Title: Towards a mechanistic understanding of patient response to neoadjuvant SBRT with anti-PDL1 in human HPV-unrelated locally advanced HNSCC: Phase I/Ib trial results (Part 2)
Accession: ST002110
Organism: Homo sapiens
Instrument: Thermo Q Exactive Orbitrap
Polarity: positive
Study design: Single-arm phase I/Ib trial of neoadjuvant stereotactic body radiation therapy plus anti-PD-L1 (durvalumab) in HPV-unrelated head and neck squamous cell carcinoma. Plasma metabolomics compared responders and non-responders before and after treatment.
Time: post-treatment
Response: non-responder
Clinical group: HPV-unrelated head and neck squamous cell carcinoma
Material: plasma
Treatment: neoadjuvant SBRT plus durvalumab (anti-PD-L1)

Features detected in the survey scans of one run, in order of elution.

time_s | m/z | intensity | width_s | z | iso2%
182 | 102.074 | 2.9e4 | 61 | 1 | -
182 | 163.098 | 2.5e4 | 2 | - | -
182 | 136.087 | 2.2e4 | 4 | - | -
182 | 161.082 | 1.7e4 | 4 | - | -
182 | 228.196 | 1.6e4 | 3 | 1 | -
182 | 152.082 | 1.2e4 | 3 | - | -
182 | 469.388 | 1.1e4 | 2 | - | -
182 | 226.180 | 1.1e4 | 3 | - | -
182 | 137.082 | 9.9e3 | 5 | - | -
182 | 149.082 | 9.6e3 | 3 | - | -
182 | 244.190 | 8.8e3 | 3 | - | -
182 | 138.906 | 7.0e3 | 3 | - | -
182 | 135.066 | 6.7e3 | 4 | - | -
182 | 132.035 | 6.6e3 | 2 | - | -
182 | 148.087 | 6.5e3 | 5 | - | -
182 | 218.103 | 6.4e3 | 5 | - | -
182 | 177.077 | 5.8e3 | 5 | - | -
182 | 209.153 | 5.4e3 | 2 | - | -
182 | 135.079 | 5.0e3 | 5 | - | -
182 | 123.055 | 4.0e3 | 2 | - | -
182 | 138.102 | 3.6e3 | 3 | - | -
182 | 167.093 | 3.3e3 | 4 | - | -
182 | 107.967 | 3.1e3 | 5 | - | -
182 | 760.641 | 2.9e3 | 6 | - | -
182 | 94.053 | 2.8e3 | 7 | - | -
182 | 174.090 | 2.6e3 | 7 | - | -
182 | 96.064 | 2.6e3 | 6 | - | -
182 | 792.587 | 2.5e3 | 9 | - | -
182 | 197.103 | 2.0e3 | 5 | - | -
182 | 151.097 | 2.0e3 | 4 | - | -
182 | 375.214 | 1.9e3 | 8 | - | -
182 | 90.091 | 1.3e3 | 3 | - | -
182 | 140.903 | 4.4e3 | 5 | - | -
182 | 369.297 | 3.2e3 | 4 | - | -
182 | 79.021 | 2.7e3 | 19 | - | -
182 | 121.023 | 1.6e3 | 9 | - | -
183 | 125.084 | 2.3e3 | 15 | - | -
183 | 192.138 | 2.0e3 | 8 | - | -
183 | 205.017 | 2.0e3 | 6 | - | -
183 | 867.541 | 1.4e3 | 4 | - | -
183 | 752.521 | 1.4e3 | 6 | - | -
183 | 541.448 | 1.8e3 | 3 | - | -
183 | 158.986 | 1.4e3 | 7 | - | -
184 | 334.310 | 1.8e4 | 4 | 1 | -
184 | 745.556 | 2.2e3 | 11 | - | -
184 | 340.348 | 1.7e3 | 15 | - | -
184 | 175.954 | 1.5e3 | 6 | - | -
184 | 80.948 | 1.1e5 | 8 | - | -
184 | 524.370 | 8.8e4 | 10 | 1 | 5
184 | 140.082 | 7.0e4 | 2 | - | -
184 | 121.974 | 5.2e4 | 8 | - | -
184 | 69.045 | 3.6e4 | 27 | - | -
184 | 546.352 | 3.0e4 | 7 | 1 | 8
184 | 99.055 | 2.2e4 | 3 | - | -
184 | 123.971 | 1.8e4 | 7 | - | -
184 | 84.057 | 1.5e4 | 6 | - | -
184 | 71.060 | 7.9e3 | 3 | - | -
184 | 768.553 | 7.8e3 | 4 | - | -
184 | 110.071 | 7.7e3 | 2 | - | -
184 | 496.420 | 7.4e3 | 3 | - | -
184 | 831.570 | 7.3e3 | 18 | - | -
184 | 102.055 | 5.4e3 | 2 | - | -
184 | 179.933 | 4.4e3 | 6 | - | -
184 | 132.035 | 4.0e3 | 10 | - | -
184 | 866.539 | 4.0e3 | 6 | - | -
184 | 87.092 | 3.8e3 | 4 | - | -
184 | 753.053 | 3.1e3 | 4 | - | -
184 | 181.930 | 3.1e3 | 8 | - | -
184 | 114.074 | 3.0e3 | 7 | - | -
184 | 807.634 | 2.9e3 | 6 | - | -
184 | 550.628 | 2.7e3 | 7 | - | -
184 | 643.587 | 2.6e3 | 6 | - | -
184 | 783.068 | 2.6e3 | 8 | - | -
184 | 139.087 | 2.5e3 | 11 | - | -
184 | 208.015 | 2.4e3 | 42 | - | -
184 | 85.067 | 2.3e3 | 16 | - | -
184 | 162.907 | 2.2e3 | 7 | - | -
184 | 132.102 | 2.2e3 | 17 | - | -
184 | 148.935 | 2.2e3 | 8 | - | -
184 | 753.588 | 2.0e3 | 6 | - | -
184 | 184.133 | 1.9e3 | 19 | - | -
184 | 106.001 | 1.9e3 | 14 | - | -
184 | 268.263 | 1.9e3 | 4 | - | -
184 | 116.082 | 1.8e3 | 13 | - | -
184 | 184.069 | 1.7e3 | 6 | - | -
184 | 198.862 | 1.5e3 | 3 | - | -
185 | 457.349 | 5.1e3 | 2 | - | -
185 | 163.001 | 4.3e3 | 6 | - | -
185 | 236.998 | 3.8e3 | 6 | - | -
185 | 343.286 | 3.3e3 | 3 | - | -
185 | 116.143 | 2.5e3 | 14 | - | -
185 | 408.368 | 5.2e3 | 4 | - | -
185 | 452.394 | 4.8e3 | 3 | - | -
185 | 413.323 | 4.8e3 | 4 | - | -
185 | 795.067 | 4.1e3 | 7 | - | -
185 | 219.976 | 3.8e3 | 10 | - | -
185 | 604.310 | 2.2e3 | 9 | - | -
185 | 771.570 | 2.1e3 | 4 | - | -
185 | 741.528 | 2.1e3 | 8 | 1 | -
185 | 790.535 | 2.1e3 | 6 | - | -
185 | 231.251 | 1.9e3 | 11 | - | -
185 | 152.047 | 1.8e3 | 5 | - | -
186 | 369.297 | 7.5e3 | 2 | - | -
186 | 856.583 | 4.1e3 | 4 | - | -
186 | 798.539 | 3.5e3 | 3 | - | -
186 | 174.128 | 2.5e3 | 38 | - | -
186 | 825.558 | 1.9e3 | 2 | - | -
186 | 562.326 | 1.8e3 | 5 | - | -
186 | 109.521 | 1.3e3 | 4 | - | -
187 | 104.107 | 3.1e4 | 2 | - | -
187 | 79.990 | 6.2e3 | 4 | - | -
187 | 256.263 | 4.2e3 | 4 | - | -
187 | 364.341 | 3.1e3 | 3 | - | -
187 | 172.152 | 2.8e3 | 25 | - | -
187 | 228.232 | 2.8e3 | 4 | - | -
187 | 254.190 | 1.7e3 | 5 | - | -
187 | 224.011 | 1.5e3 | 4 | - | -
187 | 137.107 | 2.1e3 | 4 | - | -
188 | 140.082 | 4.0e4 | 2 | - | -
188 | 99.055 | 1.9e4 | 3 | - | -
188 | 98.071 | 7.4e3 | 2 | - | -
188 | 120.055 | 3.7e3 | 2 | - | -
188 | 384.347 | 2.4e3 | 3 | - | -
188 | 274.274 | 1.3e3 | 5 | - | -
189 | 80.948 | 7.1e4 | 2 | - | -
189 | 84.057 | 1.2e4 | 3 | - | -
189 | 600.280 | 6.8e3 | 2 | - | -
189 | 135.084 | 5.6e3 | 12 | - | -
189 | 93.057 | 2.4e3 | 14 | - | -
189 | 443.333 | 1.5e3 | 6 | - | -
189 | 105.953 | 4.7e4 | 7 | - | -
189 | 135.117 | 2.2e3 | 10 | - | -
189 | 724.544 | 1.8e3 | 5 | - | -
190 | 116.082 | 1.5e3 | 3 | - | -
190 | 130.050 | 1.3e3 | 5 | - | -
190 | 158.154 | 5.9e3 | 16 | - | -
190 | 380.209 | 3.1e3 | 3 | - | -
190 | 283.263 | 2.8e3 | 2 | - | -
190 | 116.070 | 1.7e3 | 10 | - | -
190 | 210.087 | 1.2e3 | 3 | - | -
190 | 201.073 | 1.1e3 | 6 | - | -
191 | 282.168 | 2.8e3 | 35 | - | -
191 | 99.092 | 1.9e3 | 5 | - | -
191 | 112.896 | 5.1e3 | 7 | - | -
191 | 285.334 | 1.9e3 | 9 | - | -
192 | 103.069 | 1.1e3 | 6 | - | -
192 | 600.280 | 1.3e4 | 4 | - | -
192 | 558.295 | 6.5e3 | 13 | 1 | -
192 | 729.590 | 4.8e3 | 4 | - | -
192 | 807.634 | 2.9e3 | 3 | - | -
192 | 526.347 | 2.3e3 | 2 | - | -
192 | 137.025 | 1.5e3 | 12 | - | -
193 | 81.045 | 6.6e4 | 2 | - | -
193 | 140.082 | 6.1e4 | 2 | - | -
193 | 99.055 | 2.2e4 | 3 | - | -
193 | 163.098 | 2.0e4 | 3 | - | -
193 | 122.071 | 1.6e4 | 3 | - | -
193 | 136.087 | 1.2e4 | 3 | - | -
193 | 84.057 | 1.2e4 | 3 | - | -
193 | 85.040 | 1.1e4 | 3 | - | -
193 | 161.082 | 1.1e4 | 4 | - | -
193 | 98.071 | 1.0e4 | 3 | - | -
193 | 71.060 | 9.4e3 | 2 | - | -
193 | 310.310 | 8.0e3 | 4 | - | -
193 | 148.087 | 3.8e3 | 4 | - | -
193 | 135.066 | 3.1e3 | 4 | - | -
193 | 96.056 | 3.0e3 | 3 | - | -
193 | 174.090 | 2.5e3 | 8 | - | -
193 | 89.507 | 1.7e3 | 17 | - | -
193 | 78.031 | 1.2e3 | 7 | - | -
193 | 542.321 | 1.1e5 | 8 | 1 | 3
193 | 787.664 | 5.3e3 | 7 | 1 | -
193 | 833.649 | 4.6e3 | 3 | - | -
193 | 194.117 | 3.8e3 | 16 | - | -
193 | 828.551 | 3.1e3 | 10 | - | -
193 | 766.537 | 2.6e3 | 21 | - | -
193 | 763.595 | 2.5e3 | 4 | - | -
193 | 343.285 | 2.3e3 | 6 | - | -
193 | 706.537 | 2.2e3 | 4 | - | -
193 | 125.107 | 2.0e3 | 5 | - | -
193 | 868.541 | 1.8e3 | 3 | - | -
193 | 482.405 | 1.7e3 | 9 | - | -
193 | 152.107 | 1.6e3 | 4 | - | -
193 | 148.987 | 1.4e3 | 4 | - | -
194 | 105.953 | 5.1e4 | 9 | 1 | -
194 | 704.578 | 3.1e4 | 13 | 1 | -
194 | 171.100 | 2.4e4 | 41 | - | -
194 | 725.556 | 2.0e4 | 13 | - | -
194 | 766.573 | 1.2e4 | 4 | - | -
194 | 813.683 | 1.1e4 | 13 | - | -
194 | 215.983 | 9.8e3 | 15 | - | -
194 | 79.990 | 8.5e3 | 6 | - | -
194 | 136.112 | 8.3e3 | 25 | - | -
194 | 122.924 | 7.2e3 | 3 | - | -
194 | 768.552 | 7.2e3 | 13 | - | -
194 | 88.068 | 7.1e3 | 18 | - | -
194 | 757.556 | 6.5e3 | 3 | - | -
194 | 90.507 | 3.6e3 | 7 | - | -
194 | 199.180 | 3.3e3 | 8 | - | -
194 | 601.283 | 3.2e3 | 7 | - | -
